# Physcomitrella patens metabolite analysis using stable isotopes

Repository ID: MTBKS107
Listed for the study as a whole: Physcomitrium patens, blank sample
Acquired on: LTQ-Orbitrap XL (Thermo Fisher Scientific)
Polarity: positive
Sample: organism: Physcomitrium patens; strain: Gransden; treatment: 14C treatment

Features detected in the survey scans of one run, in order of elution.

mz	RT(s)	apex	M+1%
188.616	910	2.6e5	-
386.233	910	2.6e5	-
308.713	910	2.5e5	-
386.735	910	2.4e5	-
188.613	910	2.4e5	-
578.501	910	2.1e5	-
188.609	910	2.0e5	-
254.204	910	2.0e5	-
578.595	910	2.0e5	-
252.243	910	1.9e5	-
446.203	910	1.8e5	-
283.248	910	1.7e5	-
578.539	910	1.7e5	-
578.405	910	1.7e5	-
385.731	910	1.7e5	-
188.601	910	1.7e5	-
235.155	910	1.6e5	-
472.677	910	1.6e5	-
393.305	911	8.2e5	-
198.159	911	8.1e5	-
210.160	911	7.3e5	-
205.632	911	6.0e5	-
122.088	911	5.3e5	-
394.308	911	4.5e5	40
408.251	911	3.0e5	-
432.115	911	2.9e5	34
170.169	911	2.8e5	-
170.171	911	2.8e5	-
578.426	911	2.7e5	-
170.147	911	2.6e5	-
307.710	911	2.4e5	-
333.201	911	2.3e5	-
170.671	911	2.1e5	-
206.636	911	2.1e5	-
255.217	911	1.9e5	-
578.366	911	1.9e5	-
409.254	911	1.9e5	-
266.223	911	1.8e5	-
497.185	911	1.7e5	-
578.550	911	1.6e5	-
460.181	913	9.9e5	-
170.149	913	2.6e5	-
431.112	913	2.4e5	-
281.107	913	2.0e5	-
166.091	913	1.7e5	-
578.531	913	1.5e5	-
462.188	914	8.6e5	-
205.131	914	8.5e5	-
170.164	914	4.9e5	-
463.192	914	4.7e5	-
172.128	914	3.7e5	-
206.134	914	3.1e5	-
172.630	914	2.2e5	-
634.410	916	9.5e5	-
633.407	916	6.8e5	-
317.709	916	5.6e5	-
318.211	916	5.2e5	-
318.712	916	3.9e5	-
317.207	916	3.8e5	-
684.390	916	3.6e5	-
343.702	916	3.5e5	54
237.087	916	3.1e5	-
319.214	916	3.0e5	50
231.050	916	2.2e5	-
384.115	916	1.6e5	-
385.118	916	1.5e5	-
635.414	917	8.2e5	-
314.134	917	7.4e5	-
636.417	917	7.1e5	55
342.698	917	4.3e5	-
343.200	917	3.8e5	-
342.197	917	3.7e5	-
315.137	917	3.6e5	30
685.393	917	2.6e5	-
683.387	917	2.3e5	-
686.397	917	2.2e5	-
607.226	917	2.1e5	-
277.092	917	2.0e5	-
606.223	917	1.9e5	-
687.400	917	1.7e5	56
608.230	917	1.5e5	-
195.145	917	1.4e5	-
286.074	919	4.2e5	-
287.078	919	1.7e5	-
224.162	921	1.7e5	-
223.660	922	2.8e5	-
180.144	922	1.6e5	32
181.134	924	6.0e5	-
181.635	924	3.2e5	-
408.096	924	3.0e5	-
163.133	925	4.1e5	-
332.751	925	3.5e5	66
333.754	925	2.7e5	-
325.186	925	2.4e5	-
311.221	925	1.9e5	-
198.190	925	1.7e5	-
310.719	925	1.6e5	-
578.808	925	1.4e5	-
253.210	927	9.9e5	-
174.173	927	7.8e5	-
254.214	927	5.6e5	-
212.167	927	3.3e5	-
726.632	927	2.8e5	-
188.624	927	2.5e5	-
188.644	927	2.3e5	-
332.249	927	2.2e5	-
188.648	927	2.1e5	-
188.608	927	2.0e5	-
578.754	927	2.0e5	-
281.233	927	1.9e5	-
188.652	927	1.8e5	-
683.637	927	1.7e5	-
239.195	927	1.6e5	-
253.247	927	1.6e5	-
394.108	928	7.3e5	37
282.245	928	5.2e5	-
678.620	928	5.0e5	-
679.624	928	5.0e5	-
680.626	928	4.7e5	69
677.617	928	3.4e5	-
198.194	928	3.2e5	-
188.628	928	3.1e5	-
724.626	928	3.0e5	-
725.629	928	2.9e5	-
188.632	928	2.8e5	-
188.636	928	2.8e5	-
188.640	928	2.6e5	-
727.636	928	2.6e5	66
188.612	928	2.5e5	-
188.620	928	2.4e5	-
715.600	928	2.3e5	68
578.678	928	2.0e5	-
578.701	928	2.0e5	-
267.226	928	1.8e5	-
188.605	928	1.7e5	-
578.722	928	1.7e5	-
578.483	928	1.6e5	-
283.239	928	1.6e5	-
718.611	928	1.5e5	-
457.206	928	1.5e5	-
284.243	928	1.5e5	-
281.242	929	8.1e5	-
170.166	929	7.1e5	36
211.164	929	6.7e5	-
170.168	929	4.6e5	-
170.654	929	4.3e5	-
170.150	929	4.2e5	-
255.217	929	3.7e5	26
171.170	929	3.3e5	-
266.223	929	3.2e5	-
170.171	929	3.0e5	-
238.191	929	2.8e5	-
339.330	929	2.8e5	-
339.291	929	2.7e5	-
170.669	929	2.5e5	-
578.689	929	2.0e5	-
170.644	929	2.0e5	-
578.648	929	1.9e5	-
340.295	929	1.8e5	-
171.657	929	1.8e5	-
578.633	929	1.8e5	-
188.656	929	1.7e5	-
188.601	929	1.7e5	-
339.281	929	1.6e5	-
578.734	929	1.5e5	-
170.165	931	5.8e5	-
342.315	931	3.6e5	-
252.243	931	2.9e5	-
714.597	931	1.8e5	-
370.230	931	1.8e5	-
578.565	931	1.7e5	-
171.672	931	1.7e5	-
578.658	931	1.5e5	-
283.248	932	2.3e5	-
282.235	932	1.6e5	-
170.198	932	1.6e5	-
578.519	932	1.4e5	-
170.191	932	1.4e5	-
312.165	934	6.4e5	-
115.075	934	6.0e5	-
319.232	934	5.3e5	45
221.092	934	5.0e5	-
133.086	934	3.4e5	-
313.169	934	3.1e5	-
172.665	934	2.9e5	-
578.574	934	2.2e5	-
590.274	934	2.0e5	-
589.270	934	1.7e5	-
314.172	934	1.6e5	-
369.728	934	1.6e5	-
197.156	935	6.6e5	-
222.095	935	2.4e5	-
342.717	937	3.5e5	49
342.215	937	3.4e5	-
419.084	938	4.0e5	-
195.152	938	3.5e5	-
199.163	938	2.2e5	43
195.654	938	2.1e5	-
392.301	940	1.0e6	-
198.159	940	8.9e5	-
393.305	940	5.4e5	-
394.308	940	3.3e5	-
418.080	940	2.9e5	-
420.087	940	2.8e5	-
242.085	940	2.7e5	-
288.171	940	2.4e5	-
335.207	940	2.3e5	-
336.211	940	2.1e5	-
611.228	940	1.9e5	-
335.709	940	1.8e5	-
336.712	940	1.8e5	-
395.311	940	1.8e5	-
421.091	940	1.8e5	44
220.118	941	6.3e5	-
221.121	941	4.6e5	-
222.125	941	2.6e5	-
181.147	941	2.0e5	-
281.123	941	2.0e5	-
119.070	941	1.7e5	-
180.144	943	6.4e5	-
180.646	943	3.6e5	-
298.150	943	2.3e5	-
359.281	943	1.8e5	-
238.191	946	6.3e5	-
171.167	946	4.7e5	26
239.195	946	4.3e5	-
339.320	946	2.9e5	-
341.311	946	2.7e5	-
240.198	946	2.7e5	-
610.224	946	2.6e5	-
171.170	946	1.9e5	-
390.121	946	1.8e5	-
460.158	946	1.8e5	-
341.327	946	1.6e5	-
391.125	946	1.6e5	-
461.161	946	1.5e5	-
612.231	946	1.5e5	-
316.085	947	8.4e5	33
171.668	947	3.2e5	-
340.324	947	2.1e5	-
122.027	947	1.6e5	-
440.166	949	2.4e5	-
441.170	949	1.9e5	-
377.648	950	2.1e5	66
571.336	950	1.5e5	-
572.339	950	1.5e5	-
147.044	952	3.5e5	-
148.047	952	1.4e5	-
462.161	954	4.1e5	-
463.164	954	3.8e5	-
214.655	954	3.2e5	-
464.167	954	2.7e5	-
215.156	954	1.6e5	-
465.171	954	1.6e5	-
180.138	955	3.9e5	-
180.144	955	3.7e5	-
212.125	958	2.2e5	32
163.152	960	4.2e5	-
163.653	960	2.3e5	-
731.409	960	2.0e5	-
325.296	960	2.0e5	-
732.413	960	1.9e5	-
733.416	960	1.8e5	67
262.129	960	1.6e5	-
398.121	961	4.9e5	29
144.048	961	1.9e5	-
315.119	962	1.0e6	-
316.122	962	6.7e5	-
317.125	962	3.4e5	-
267.134	962	3.2e5	-
751.378	962	2.8e5	-
752.381	962	2.3e5	72
268.137	962	2.2e5	-
235.156	962	1.8e5	-
183.154	964	4.8e5	-
750.375	964	1.6e5	-
605.148	964	1.4e5	-
173.136	966	8.2e5	-
173.638	967	4.5e5	-
345.265	967	4.3e5	-
174.140	967	2.9e5	-
346.268	967	2.5e5	-
174.641	967	1.9e5	-
347.272	967	1.6e5	-
410.667	967	1.4e5	65
337.696	969	4.2e5	-
338.197	969	3.4e5	-
215.156	969	3.4e5	-
337.194	969	2.9e5	-
265.112	969	2.6e5	9
339.201	969	2.6e5	47
180.149	969	2.1e5	-
180.139	969	1.8e5	-
215.658	969	1.8e5	-
133.086	969	1.7e5	-
216.160	969	1.5e5	-
333.137	970	8.0e5	-
214.655	970	5.2e5	-
271.093	970	4.3e5	-
334.141	970	4.1e5	-
272.096	970	3.7e5	-
315.108	970	3.1e5	-
338.699	970	2.9e5	-
316.111	970	2.6e5	-
273.099	970	2.1e5	-
335.144	970	1.8e5	-
401.166	972	6.0e5	-
403.173	972	1.6e5	38
402.169	973	2.9e5	-
456.154	976	1.7e5	-
457.157	978	1.5e5	-
180.137	979	4.1e5	-
180.642	979	3.9e5	-
180.133	979	2.8e5	-
181.645	979	2.5e5	-
354.192	979	2.4e5	-
353.691	979	2.2e5	-
180.131	979	2.2e5	-
180.156	979	1.9e5	36
359.290	979	1.6e5	-
180.635	979	1.5e5	-
180.655	979	1.5e5	-
180.161	979	1.5e5	-
286.191	981	8.0e5	-
365.301	981	6.7e5	-
300.207	981	3.8e5	-
287.195	981	3.6e5	-
366.304	981	3.5e5	-
184.659	981	3.2e5	26
216.150	981	2.8e5	-
342.735	981	2.6e5	-
244.145	981	2.4e5	-
354.694	981	2.2e5	49
288.198	981	2.1e5	-
301.210	981	2.0e5	-
367.307	981	1.6e5	-
245.148	981	1.5e5	-
282.117	983	7.1e5	-
326.189	983	5.5e5	-
180.139	983	3.9e5	-
163.133	983	3.0e5	-
327.192	983	2.4e5	30
343.237	983	2.0e5	70
356.714	983	1.8e5	-
342.233	983	1.8e5	-
325.186	984	9.5e5	-
281.113	984	7.6e5	-
283.120	984	4.3e5	-
181.150	984	2.9e5	38
284.123	984	2.0e5	32
354.148	990	5.7e5	-
355.151	990	3.3e5	-
370.171	990	2.5e5	-
371.174	990	2.0e5	-
353.144	992	8.1e5	-
335.134	992	2.6e5	-
336.137	992	2.0e5	-
133.086	992	1.9e5	-
474.173	993	3.9e5	-
475.177	993	3.1e5	-
348.101	995	5.3e5	-
347.097	995	5.1e5	-
479.198	995	4.2e5	-
515.218	995	3.8e5	-
514.215	995	3.5e5	-
215.662	995	3.4e5	-
349.104	995	3.2e5	-
516.221	995	3.2e5	-
216.164	995	3.1e5	-
493.214	995	2.7e5	44
480.201	995	2.5e5	36
521.245	995	2.3e5	45
517.225	995	2.2e5	-
216.666	995	2.1e5	-
383.138	995	1.7e5	-
350.107	995	1.7e5	-
382.134	995	1.5e5	-
377.641	999	4.6e5	69
119.070	999	1.6e5	-
350.135	1003	7.3e5	-
351.138	1003	6.1e5	-
352.141	1003	4.0e5	-
395.674	1003	1.6e5	23
396.176	1003	1.6e5	-
378.139	1005	1.8e5	-
310.184	1007	9.0e5	-
309.181	1007	8.6e5	-
311.188	1007	7.1e5	-
376.124	1007	4.3e5	-
312.191	1007	4.2e5	-
313.194	1007	2.3e5	-
477.687	1007	2.0e5	41
383.155	1007	1.8e5	-
377.127	1009	3.3e5	-
954.368	1009	2.7e5	55
378.131	1009	1.5e5	33
343.179	1011	9.9e5	-
163.097	1011	8.2e5	-
325.149	1011	6.4e5	-
344.183	1011	5.1e5	-
